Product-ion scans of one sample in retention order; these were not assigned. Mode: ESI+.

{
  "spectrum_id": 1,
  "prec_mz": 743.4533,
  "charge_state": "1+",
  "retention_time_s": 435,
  "mass_to_charge": [743.449,377.919,377.876,377.835,354.352,337.071,293.046,280.037,279.031,114.000,53.060],
  "h": [100,6,12,3,4,3,12,4,6,3,3]
}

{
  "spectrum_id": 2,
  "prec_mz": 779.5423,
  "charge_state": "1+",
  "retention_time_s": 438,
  "mass_to_charge": [779.544,761.534,703.670,491.930,318.180,264.037,213.172,147.042,134.035,132.157,91.972,57.900],
  "h": [100,4,1,1,16,1,1,30,1,1,1,1]
}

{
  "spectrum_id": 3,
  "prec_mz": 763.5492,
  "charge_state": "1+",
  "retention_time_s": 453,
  "mass_to_charge": [763.549,745.540,468.360,403.653,377.984,377.943,361.236,346.267,318.181,259.168,219.028,147.042,134.035,78.021,73.910,71.961,66.002],
  "h": [100,3,1,1,1,2,1,1,30,1,1,37,1,1,1,1,1]
}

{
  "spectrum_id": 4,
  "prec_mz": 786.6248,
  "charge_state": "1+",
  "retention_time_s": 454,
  "mass_to_charge": [723.555,705.546,687.536,481.299,429.373,330.724,321.836,286.028,277.181,217.123,203.106,199.113,170.024,165.092,137.060,99.045,95.087,91.973,83.086,67.055],
  "h": [27,47,3,3,4,2,2,3,11,6,5,3,3,100,18,3,5,5,3,3]
}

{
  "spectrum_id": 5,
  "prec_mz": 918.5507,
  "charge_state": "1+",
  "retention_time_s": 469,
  "mass_to_charge": [918.554,676.289,565.708,561.216,533.220,531.241,519.239,517.201,501.195,475.414,475.217,473.200,459.183,446.171,445.165,397.397,397.348,377.964,377.922,291.236,141.951,78.919,70.019,69.071],
  "h": [100,71,5,31,19,9,7,4,15,5,18,14,48,6,8,4,6,19,5,4,4,4,4,4]
}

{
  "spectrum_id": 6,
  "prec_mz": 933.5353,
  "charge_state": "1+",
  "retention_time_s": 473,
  "mass_to_charge": [933.535,915.530,618.245,549.247,545.221,533.253,532.210,520.246,517.224,505.223,491.242,489.193,474.203,449.171,434.209,343.278,272.098,171.036],
  "h": [100,43,13,14,8,9,19,11,26,12,11,9,11,7,11,6,7,7]
}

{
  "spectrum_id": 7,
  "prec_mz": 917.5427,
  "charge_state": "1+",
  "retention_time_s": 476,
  "mass_to_charge": [917.543,900.536,899.537,885.545,839.516,649.268,620.263,607.258,589.248,588.240,562.258,561.251,560.246,547.239,534.227,533.219,529.226,519.196,506.233,487.214,475.213,474.206,473.199,447.222,446.213,445.205,377.977,377.932],
  "h": [100,4,12,6,6,7,11,4,8,4,2,7,4,5,13,20,5,8,19,9,10,45,6,2,2,6,4,3]
}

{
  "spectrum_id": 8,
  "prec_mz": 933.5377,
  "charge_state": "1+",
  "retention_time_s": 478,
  "mass_to_charge": [933.538,915.526,847.056,691.270,673.264,662.149,605.241,603.221,573.215,555.204,545.220,532.200,529.225,527.208,518.223,517.224,515.209,502.197,499.214,490.236,479.205,475.211,474.205,471.221,378.089,378.016,377.964,377.924],
  "h": [62,19,2,2,3,2,100,2,9,2,37,2,9,3,7,26,2,2,10,8,5,2,2,2,2,6,5,2]
}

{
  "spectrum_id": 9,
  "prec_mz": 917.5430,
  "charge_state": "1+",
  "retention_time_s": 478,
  "mass_to_charge": [917.542,899.533,867.500,839.509,621.235,620.264,589.243,588.232,547.237,545.216,533.220,529.226,517.224,506.232,501.233,499.213,488.218,487.214,475.218,474.207,473.196,454.245,446.215,445.202,378.094,378.001,377.952,273.933],
  "h": [100,48,3,18,2,4,4,2,4,4,12,13,12,8,3,3,4,21,7,20,4,3,3,4,2,9,6,2]
}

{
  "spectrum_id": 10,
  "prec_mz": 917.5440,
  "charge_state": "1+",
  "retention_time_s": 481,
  "mass_to_charge": [917.543,885.529,883.538,850.704,675.280,632.801,589.246,561.249,533.220,529.226,515.565,501.229,487.215,475.213,474.207,473.199,459.224,446.208,445.201,378.018,377.957,377.912,211.961,126.846],
  "h": [56,3,3,2,4,3,100,11,3,36,2,27,71,3,10,12,3,2,5,3,8,8,3,2]
}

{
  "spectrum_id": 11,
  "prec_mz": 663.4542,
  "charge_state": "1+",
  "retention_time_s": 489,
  "mass_to_charge": [663.454,607.392,551.329,495.266,439.204,383.141,327.078,251.047,147.117,91.980,57.071],
  "h": [39,34,25,100,56,49,46,4,3,1,23]
}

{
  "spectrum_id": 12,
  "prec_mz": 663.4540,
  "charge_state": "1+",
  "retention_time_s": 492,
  "mass_to_charge": [663.455,607.392,551.329,495.267,439.205,383.189,383.141,327.079,251.048,147.117,57.071,53.961],
  "h": [96,88,40,100,59,2,47,50,3,2,20,1]
}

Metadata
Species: Jatropha mahafalensis
MS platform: Q Exactive
Study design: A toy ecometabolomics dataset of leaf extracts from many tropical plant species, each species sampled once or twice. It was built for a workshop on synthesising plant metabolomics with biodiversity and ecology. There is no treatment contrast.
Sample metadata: material: leaves; method: Q Exactive, reverse phase C18, ESI positive; extract: ethyl acetate (100%)
Data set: sdiv ecometabolomics toydataset
Accession: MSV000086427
